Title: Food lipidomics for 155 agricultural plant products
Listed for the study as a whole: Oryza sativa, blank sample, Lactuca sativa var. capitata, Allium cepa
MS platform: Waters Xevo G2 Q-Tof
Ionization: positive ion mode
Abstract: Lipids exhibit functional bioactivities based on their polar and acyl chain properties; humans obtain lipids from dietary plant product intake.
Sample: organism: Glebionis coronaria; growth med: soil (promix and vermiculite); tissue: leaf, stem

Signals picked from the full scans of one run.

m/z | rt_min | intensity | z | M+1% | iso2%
536.428 | 12.13 | 5.4e2 | - | - | -
716.524 | 12.13 | 4.6e2 | - | - | -
782.565 | 12.13 | 3.2e2 | - | - | -
872.576 | 12.14 | 4.8e2 | - | - | -
391.282 | 12.14 | 1.4e3 | - | - | -
536.447 | 12.14 | 6.0e2 | - | - | -
892.516 | 12.14 | 4.3e2 | - | - | -
893.545 | 12.14 | 3.1e2 | - | - | -
147.932 | 12.14 | 6.7e2 | - | - | -
167.033 | 12.15 | 4.3e2 | - | - | -
147.929 | 12.17 | 1.3e3 | - | - | -
149.021 | 12.17 | 7.1e2 | - | - | -
151.121 | 12.17 | 4.7e2 | - | - | -
712.500 | 12.17 | 5.2e2 | - | - | -
171.151 | 12.17 | 3.3e2 | - | - | -
794.773 | 12.18 | 4.7e2 | - | - | -
871.579 | 12.19 | 7.9e2 | - | - | -
139.126 | 12.20 | 3.2e2 | - | - | -
111.092 | 12.21 | 4.5e2 | - | - | -
128.108 | 12.21 | 3.1e2 | - | - | -
872.576 | 12.22 | 6.1e2 | - | - | -
167.031 | 12.22 | 5.8e2 | - | - | -
183.146 | 12.22 | 4.0e2 | - | - | -
171.143 | 12.22 | 3.4e2 | - | - | -
688.490 | 12.23 | 5.0e2 | - | - | -
111.094 | 12.23 | 3.2e2 | - | - | -
169.132 | 12.24 | 6.0e2 | - | - | -
712.496 | 12.24 | 5.0e2 | - | - | -
111.088 | 12.24 | 4.8e2 | - | - | -
691.514 | 12.24 | 4.1e2 | - | - | -
714.510 | 12.25 | 9.8e2 | - | - | -
695.459 | 12.25 | 4.3e2 | - | - | -
996.950 | 12.25 | 3.3e2 | - | - | -
872.569 | 12.25 | 4.0e2 | - | - | -
170.125 | 12.26 | 7.9e2 | - | - | -
129.098 | 12.26 | 3.4e2 | - | - | -
758.569 | 12.27 | 1.0e3 | - | - | -
971.926 | 12.27 | 8.2e2 | - | - | -
167.035 | 12.27 | 6.5e2 | - | - | -
893.543 | 12.28 | 3.2e2 | - | - | -
970.932 | 12.28 | 7.9e2 | - | - | -
149.021 | 12.29 | 6.9e2 | - | - | -
183.150 | 12.29 | 3.7e2 | - | - | -
688.478 | 12.29 | 3.5e2 | - | - | -
894.533 | 12.29 | 3.3e2 | - | - | -
147.932 | 12.30 | 1.0e3 | - | - | -
697.470 | 12.30 | 3.5e2 | - | - | -
714.497 | 12.30 | 7.2e2 | - | - | -
128.108 | 12.30 | 5.7e2 | - | - | -
142.118 | 12.30 | 4.0e2 | - | - | -
409.382 | 12.30 | 7.8e2 | - | - | -
871.573 | 12.30 | 7.5e2 | - | - | -
971.941 | 12.30 | 6.1e2 | - | - | -
139.118 | 12.30 | 4.7e2 | - | - | -
1012.958 | 12.30 | 3.9e2 | - | - | -
171.147 | 12.30 | 3.4e2 | - | - | -
695.471 | 12.30 | 3.2e2 | - | - | -
392.292 | 12.30 | 3.1e2 | - | - | -
155.120 | 12.30 | 2.9e2 | - | - | -
690.504 | 12.31 | 9.8e2 | 1 | 46 | -
872.550 | 12.31 | 4.5e2 | - | - | -
391.278 | 12.32 | 1.4e3 | - | - | -
279.155 | 12.32 | 3.6e2 | - | - | -
391.284 | 12.32 | 1.1e3 | - | - | -
970.927 | 12.32 | 8.4e2 | - | - | -
716.501 | 12.33 | 3.2e2 | - | - | -
190.958 | 12.33 | 9.6e2 | - | - | -
149.929 | 12.33 | 7.1e2 | - | - | -
695.458 | 12.33 | 5.2e2 | - | - | -
784.562 | 12.33 | 4.7e2 | - | - | -
690.486 | 12.33 | 6.6e2 | - | - | -
125.105 | 12.34 | 4.5e2 | - | - | -
688.481 | 12.34 | 3.1e2 | - | - | -
892.533 | 12.34 | 4.2e2 | - | - | -
970.919 | 12.34 | 3.5e2 | - | - | -
169.134 | 12.35 | 6.8e2 | - | - | -
691.517 | 12.35 | 3.0e2 | - | - | -
241.202 | 12.35 | 5.0e2 | - | - | -
715.508 | 12.35 | 4.6e2 | - | - | -
971.911 | 12.35 | 3.7e2 | - | - | -
872.570 | 12.35 | 3.0e2 | - | - | -
871.590 | 12.36 | 4.6e2 | - | - | -
129.105 | 12.37 | 5.6e2 | - | - | -
719.472 | 12.38 | 3.3e2 | - | - | -
139.125 | 12.38 | 4.6e2 | - | - | -
872.582 | 12.39 | 7.0e2 | - | - | -
409.381 | 12.39 | 9.5e2 | - | - | -
690.503 | 12.40 | 8.9e2 | - | - | -
190.957 | 12.40 | 8.6e2 | - | - | -
715.508 | 12.40 | 6.0e2 | - | - | -
712.493 | 12.40 | 5.6e2 | 1 | 44 | -
871.574 | 12.41 | 7.1e2 | - | - | -
893.534 | 12.41 | 4.8e2 | 1 | 68 | -
758.556 | 12.41 | 3.1e2 | - | - | -
167.036 | 12.41 | 3.0e2 | - | - | -
536.437 | 12.41 | 3.1e2 | - | - | -
169.131 | 12.42 | 5.8e2 | - | - | -
392.287 | 12.42 | 4.0e2 | - | - | -
409.387 | 12.42 | 6.8e2 | - | - | -
759.573 | 12.42 | 3.2e2 | - | - | -
129.105 | 12.43 | 5.3e2 | - | - | -
125.106 | 12.44 | 4.2e2 | - | - | -
691.516 | 12.44 | 4.1e2 | - | - | -
536.453 | 12.44 | 4.1e2 | - | - | -
536.428 | 12.44 | 3.7e2 | - | - | -
190.961 | 12.44 | 5.1e2 | - | - | -
715.523 | 12.44 | 4.6e2 | - | - | -
279.163 | 12.44 | 4.4e2 | - | - | -
188.957 | 12.45 | 7.0e2 | - | - | -
111.091 | 12.45 | 5.2e2 | - | - | -
241.206 | 12.45 | 4.3e2 | - | - | -
712.481 | 12.45 | 4.1e2 | - | - | -
714.537 | 12.45 | 3.7e2 | - | - | -
535.437 | 12.45 | 3.0e2 | - | - | -
171.151 | 12.45 | 6.2e2 | - | - | -
149.923 | 12.46 | 3.3e2 | - | - | -
719.460 | 12.46 | 3.1e2 | - | - | -
129.102 | 12.46 | 5.4e2 | - | - | -
872.570 | 12.46 | 4.5e2 | - | - | -
716.517 | 12.47 | 5.6e2 | - | - | -
118.086 | 12.47 | 3.8e2 | - | - | -
188.960 | 12.47 | 8.2e2 | - | - | -
712.500 | 12.47 | 4.7e2 | - | - | -
190.953 | 12.47 | 3.9e2 | - | - | -
129.099 | 12.47 | 4.8e2 | - | - | -
128.108 | 12.47 | 4.5e2 | - | - | -
536.437 | 12.47 | 3.7e2 | - | - | -
714.504 | 12.48 | 9.9e2 | - | - | -
111.088 | 12.48 | 3.6e2 | - | - | -
190.957 | 12.49 | 7.5e2 | - | - | -
893.554 | 12.49 | 4.0e2 | - | - | -
695.463 | 12.50 | 4.6e2 | - | - | -
198.157 | 12.50 | 3.5e2 | - | - | -
871.573 | 12.50 | 6.5e2 | - | - | -
894.544 | 12.51 | 4.5e2 | 1 | 54 | -
673.496 | 12.51 | 4.2e2 | - | - | -
191.071 | 12.51 | 4.0e2 | - | - | -
409.391 | 12.51 | 3.9e2 | - | - | -
129.106 | 12.52 | 4.9e2 | - | - | -
758.579 | 12.52 | 4.0e2 | - | - | -
171.155 | 12.52 | 2.9e2 | - | - | -
188.957 | 12.53 | 8.9e2 | - | - | -
871.559 | 12.53 | 4.9e2 | - | - | -
758.559 | 12.53 | 3.8e2 | - | - | -
241.204 | 12.53 | 3.1e2 | - | - | -
714.500 | 12.54 | 7.8e2 | - | - | -
183.152 | 12.54 | 3.8e2 | - | - | -
691.502 | 12.54 | 3.3e2 | - | - | -
190.958 | 12.55 | 7.8e2 | - | - | -
111.092 | 12.55 | 4.3e2 | - | - | -
695.481 | 12.55 | 3.9e2 | - | - | -
128.108 | 12.55 | 3.2e2 | - | - | -
147.930 | 12.56 | 9.1e2 | - | - | -
190.965 | 12.56 | 4.7e2 | - | - | -
129.101 | 12.57 | 4.4e2 | - | - | -
536.433 | 12.57 | 3.5e2 | - | - | -
207.159 | 12.57 | 3.1e2 | - | - | -
391.285 | 12.57 | 1.2e3 | - | - | -
241.202 | 12.57 | 5.4e2 | - | - | -
139.122 | 12.57 | 4.0e2 | - | - | -
688.495 | 12.57 | 3.4e2 | - | - | -
695.467 | 12.57 | 3.2e2 | - | - | -
391.279 | 12.58 | 1.1e3 | - | - | -
690.504 | 12.58 | 8.4e2 | - | - | -
697.461 | 12.58 | 4.3e2 | - | - | -
167.036 | 12.59 | 3.3e2 | - | - | -
893.558 | 12.59 | 3.1e2 | - | - | -
712.493 | 12.60 | 8.0e2 | - | - | -
170.133 | 12.60 | 7.7e2 | - | - | -
169.133 | 12.60 | 7.2e2 | - | - | -
716.522 | 12.60 | 4.2e2 | - | - | -
183.148 | 12.60 | 3.1e2 | - | - | -
719.453 | 12.60 | 3.0e2 | - | - | -
392.289 | 12.60 | 5.4e2 | - | - | -
893.537 | 12.61 | 4.0e2 | - | - | -
151.124 | 12.61 | 3.8e2 | - | - | -
691.505 | 12.61 | 3.2e2 | - | - | -
714.511 | 12.62 | 8.8e2 | - | - | -
111.095 | 12.62 | 3.4e2 | - | - | -
170.124 | 12.63 | 5.1e2 | - | - | -
871.585 | 12.63 | 3.7e2 | - | - | -
758.579 | 12.64 | 3.5e2 | - | - | -
695.476 | 12.64 | 3.3e2 | - | - | -
673.484 | 12.64 | 3.2e2 | - | - | -
188.959 | 12.64 | 7.4e2 | - | - | -
129.098 | 12.64 | 3.3e2 | - | - | -
139.122 | 12.65 | 4.5e2 | - | - | -
125.106 | 12.65 | 3.1e2 | - | - | -
391.290 | 12.65 | 8.1e2 | - | - | -
691.481 | 12.66 | 3.4e2 | - | - | -
169.136 | 12.66 | 4.5e2 | - | - | -
719.444 | 12.67 | 4.2e2 | - | - | -
715.497 | 12.67 | 3.9e2 | - | - | -
872.587 | 12.67 | 5.3e2 | - | - | -
714.503 | 12.68 | 8.9e2 | - | - | -
128.107 | 12.68 | 3.8e2 | - | - | -
169.131 | 12.69 | 1.0e3 | - | - | -
391.280 | 12.69 | 6.6e2 | - | - | -
691.500 | 12.69 | 4.0e2 | - | - | -
241.199 | 12.69 | 2.9e2 | - | - | -
129.105 | 12.69 | 4.5e2 | - | - | -
712.496 | 12.69 | 7.3e2 | - | - | -
129.099 | 12.70 | 6.9e2 | - | - | -
695.463 | 12.70 | 5.8e2 | - | - | -
575.506 | 12.70 | 3.2e2 | - | - | -
689.485 | 12.70 | 3.1e2 | - | - | -
234.055 | 12.70 | 3.4e2 | - | - | -
170.133 | 12.71 | 7.5e2 | - | - | -
715.513 | 12.71 | 5.8e2 | - | - | -
391.284 | 12.71 | 8.0e2 | - | - | -
171.124 | 12.71 | 3.6e2 | - | - | -
719.455 | 12.72 | 4.1e2 | - | - | -
690.506 | 12.73 | 1.1e3 | 1 | 56 | -
183.152 | 12.73 | 8.2e2 | - | - | -
713.489 | 12.73 | 3.2e2 | - | - | -
169.134 | 12.73 | 5.3e2 | - | - | -
713.479 | 12.73 | 4.3e2 | - | - | -
139.123 | 12.73 | 3.4e2 | - | - | -
690.497 | 12.74 | 1.4e3 | - | - | -
170.122 | 12.74 | 7.3e2 | - | - | -
697.462 | 12.74 | 3.6e2 | - | - | -
575.494 | 12.76 | 3.2e2 | - | - | -
188.960 | 12.77 | 6.3e2 | - | - | -
697.470 | 12.77 | 3.9e2 | - | - | -
183.149 | 12.77 | 3.2e2 | - | - | -
190.958 | 12.78 | 6.0e2 | - | - | -
695.472 | 12.78 | 4.1e2 | - | - | -
690.519 | 12.79 | 9.5e2 | - | - | -
170.124 | 12.79 | 6.0e2 | - | - | -
697.487 | 12.79 | 3.9e2 | - | - | -
712.489 | 12.80 | 9.4e2 | - | - | -
575.509 | 12.80 | 4.7e2 | - | - | -
714.510 | 12.80 | 1.4e3 | - | - | -
171.145 | 12.80 | 3.6e2 | - | - | -
688.490 | 12.81 | 5.1e2 | - | - | -
149.930 | 12.82 | 1.0e3 | - | - | -
147.931 | 12.83 | 1.1e3 | - | - | -
188.958 | 12.83 | 7.2e2 | - | - | -
690.504 | 12.83 | 1.3e3 | 1 | 57 | 16
111.091 | 12.83 | 6.6e2 | - | - | -
689.495 | 12.83 | 3.1e2 | - | - | -
715.518 | 12.84 | 6.6e2 | - | - | -
697.468 | 12.84 | 4.1e2 | - | - | -
696.457 | 12.84 | 3.7e2 | - | - | -
576.511 | 12.84 | 3.3e2 | - | - | -
715.507 | 12.85 | 6.3e2 | - | - | -
188.953 | 12.86 | 6.4e2 | - | - | -
695.461 | 12.86 | 3.5e2 | - | - | -
688.507 | 12.86 | 3.1e2 | - | - | -
710.485 | 12.86 | 5.5e2 | - | - | -
716.503 | 12.86 | 3.5e2 | - | - | -
139.049 | 12.86 | 4.6e2 | - | - | -
716.532 | 12.86 | 3.5e2 | - | - | -
149.021 | 12.86 | 3.1e2 | - | - | -
692.504 | 12.86 | 3.1e2 | - | - | -
118.084 | 12.87 | 3.2e2 | - | - | -
188.958 | 12.87 | 7.5e2 | - | - | -
186.039 | 12.88 | 3.1e2 | - | - | -
713.501 | 12.88 | 3.6e2 | - | - | -
129.099 | 12.89 | 3.8e2 | - | - | -
200.063 | 12.89 | 3.7e2 | - | - | -
118.088 | 12.91 | 5.0e2 | - | - | -
688.486 | 12.91 | 4.3e2 | - | - | -
715.504 | 12.93 | 4.6e2 | - | - | -
713.492 | 12.93 | 2.9e2 | - | - | -
690.501 | 12.94 | 8.6e2 | - | - | -
170.129 | 12.95 | 8.0e2 | - | - | -
713.464 | 12.96 | 3.3e2 | - | - | -
147.936 | 12.96 | 6.4e2 | - | - | -
190.955 | 12.97 | 6.9e2 | - | - | -
279.097 | 12.97 | 4.4e2 | - | - | -
691.503 | 12.97 | 3.5e2 | - | - | -
200.064 | 12.99 | 3.8e2 | - | - | -
219.096 | 12.99 | 3.4e2 | - | - | -
181.029 | 12.99 | 4.6e2 | - | - | -
186.046 | 13.02 | 6.1e2 | - | - | -
714.501 | 13.02 | 5.2e2 | - | - | -
170.134 | 13.02 | 3.7e2 | - | - | -
200.059 | 13.02 | 3.8e2 | - | - | -
690.506 | 13.04 | 4.3e2 | - | - | -
167.011 | 13.04 | 3.7e2 | - | - | -
170.130 | 13.05 | 5.0e2 | - | - | -
1276.052 | 13.05 | 2.9e2 | - | - | -
170.126 | 13.07 | 5.0e2 | - | - | -
200.068 | 13.08 | 2.9e2 | - | - | -
714.507 | 13.09 | 6.0e2 | - | - | -
118.090 | 13.12 | 3.1e2 | - | - | -
171.148 | 13.13 | 3.8e2 | - | - | -
170.130 | 13.13 | 4.6e2 | - | - | -
690.498 | 13.14 | 3.7e2 | - | - | -
688.487 | 13.14 | 3.6e2 | - | - | -
147.932 | 13.15 | 9.0e2 | - | - | -
190.959 | 13.16 | 6.5e2 | - | - | -
111.095 | 13.17 | 3.2e2 | - | - | -
188.958 | 13.19 | 7.5e2 | - | - | -
241.213 | 13.20 | 7.1e2 | - | - | -
118.088 | 13.21 | 3.4e2 | - | - | -
171.147 | 13.23 | 3.8e2 | - | - | -
149.933 | 13.23 | 5.8e2 | - | - | -
145.982 | 13.26 | 3.2e2 | - | - | -
103.956 | 13.26 | 6.6e2 | - | - | -
690.496 | 13.27 | 3.9e2 | - | - | -
118.086 | 13.27 | 5.8e2 | - | - | -
171.155 | 13.29 | 4.4e2 | - | - | -
188.958 | 13.32 | 6.0e2 | - | - | -
118.084 | 13.33 | 3.6e2 | - | - | -
129.107 | 13.33 | 3.1e2 | - | - | -
103.958 | 13.35 | 6.1e2 | - | - | -
149.932 | 13.35 | 6.7e2 | - | - | -
190.958 | 13.36 | 5.4e2 | - | - | -
171.148 | 13.37 | 4.9e2 | - | - | -
207.154 | 13.37 | 3.7e2 | - | - | -
190.960 | 13.39 | 9.1e2 | - | - | -
103.956 | 13.41 | 6.8e2 | - | - | -
170.131 | 13.41 | 4.5e2 | - | - | -
149.930 | 13.41 | 7.7e2 | - | - | -
129.104 | 13.43 | 3.3e2 | - | - | -
171.150 | 13.43 | 2.9e2 | - | - | -
188.958 | 13.43 | 7.3e2 | - | - | -
118.086 | 13.44 | 4.9e2 | - | - | -
118.090 | 13.46 | 3.3e2 | - | - | -
188.961 | 13.47 | 6.5e2 | - | - | -
190.955 | 13.47 | 4.3e2 | - | - | -
170.127 | 13.47 | 3.6e2 | - | - | -
170.134 | 13.48 | 4.8e2 | - | - | -
118.085 | 13.48 | 6.3e2 | - | - | -
196.999 | 13.48 | 3.1e2 | - | - | -
147.936 | 13.48 | 6.7e2 | - | - | -
190.959 | 13.50 | 7.7e2 | - | - | -
147.927 | 13.51 | 8.4e2 | - | - | -
197.005 | 13.51 | 3.9e2 | - | - | -
170.129 | 13.52 | 4.0e2 | - | - | -
139.049 | 13.53 | 5.1e2 | - | - | -
190.954 | 13.53 | 3.4e2 | - | - | -
105.956 | 13.57 | 3.2e2 | - | - | -
149.933 | 13.58 | 7.8e2 | - | - | -
196.998 | 13.59 | 3.6e2 | - | - | -
147.932 | 13.59 | 8.0e2 | - | - | -
118.087 | 13.59 | 6.5e2 | - | - | -
190.959 | 13.61 | 8.0e2 | - | - | -
149.930 | 13.62 | 6.8e2 | - | - | -
188.965 | 13.62 | 4.6e2 | - | - | -
170.129 | 13.63 | 5.9e2 | - | - | -
146.982 | 13.67 | 1.4e3 | - | - | -
188.955 | 13.68 | 6.3e2 | - | - | -
147.935 | 13.70 | 6.0e2 | - | - | -
170.130 | 13.72 | 4.4e2 | - | - | -
185.154 | 13.73 | 3.7e2 | - | - | -
171.152 | 13.73 | 2.9e2 | - | - | -
188.962 | 13.73 | 6.3e2 | - | - | -
103.960 | 13.76 | 4.3e2 | - | - | -
146.977 | 13.79 | 9.6e2 | - | - | -
118.087 | 13.79 | 3.4e2 | - | - | -
171.147 | 13.82 | 5.7e2 | - | - | -
170.132 | 13.82 | 3.6e2 | - | - | -
171.152 | 13.83 | 3.1e2 | - | - | -
190.959 | 13.83 | 8.1e2 | - | - | -
188.958 | 13.83 | 6.8e2 | - | - | -
207.162 | 13.83 | 3.2e2 | - | - | -
197.009 | 13.84 | 3.5e2 | - | - | -
190.963 | 13.86 | 6.0e2 | - | - | -
188.954 | 13.86 | 5.0e2 | - | - | -
146.986 | 13.89 | 5.3e2 | - | - | -
170.130 | 13.90 | 4.7e2 | - | - | -
149.933 | 13.92 | 6.8e2 | - | - | -
170.127 | 13.92 | 5.2e2 | - | - | -
190.957 | 13.92 | 3.9e2 | - | - | -
197.007 | 13.94 | 4.8e2 | - | - | -
190.960 | 13.94 | 1.0e3 | - | - | -
146.979 | 13.97 | 1.2e3 | - | - | -
139.051 | 13.97 | 3.1e2 | - | - | -
188.959 | 13.97 | 9.4e2 | - | - | -
190.955 | 13.98 | 5.1e2 | - | - | -
190.965 | 13.99 | 5.8e2 | - | - | -
147.933 | 14.00 | 1.1e3 | - | - | -
129.104 | 14.00 | 4.0e2 | - | - | -
146.982 | 14.02 | 1.1e3 | - | - | -
188.962 | 14.02 | 9.3e2 | - | - | -
103.958 | 14.03 | 3.2e2 | - | - | -
170.127 | 14.05 | 3.1e2 | - | - | -
118.087 | 14.08 | 4.5e2 | - | - | -
190.955 | 14.10 | 7.8e2 | - | - | -
170.128 | 14.11 | 3.5e2 | - | - | -
149.934 | 14.12 | 9.3e2 | - | - | -
147.934 | 14.12 | 7.9e2 | - | - | -
170.133 | 14.12 | 4.4e2 | - | - | -
188.963 | 14.14 | 5.1e2 | - | - | -
197.001 | 14.17 | 3.5e2 | - | - | -
118.090 | 14.18 | 4.1e2 | - | - | -
169.085 | 14.26 | 3.4e2 | - | - | -
190.960 | 14.29 | 1.0e3 | - | - | -
147.930 | 14.29 | 8.5e2 | - | - | -
103.962 | 14.29 | 3.5e2 | - | - | -
171.148 | 14.30 | 3.1e2 | - | - | -
129.103 | 14.31 | 3.3e2 | - | - | -
188.962 | 14.32 | 6.8e2 | - | - | -
197.005 | 14.32 | 3.0e2 | - | - | -
182.981 | 14.35 | 3.6e2 | - | - | -
197.005 | 14.37 | 3.7e2 | - | - | -
170.131 | 14.38 | 6.2e2 | - | - | -
190.960 | 14.38 | 6.4e2 | - | - | -
171.149 | 14.38 | 3.2e2 | - | - | -
171.153 | 14.41 | 3.9e2 | - | - | -
118.088 | 14.43 | 6.2e2 | - | - | -
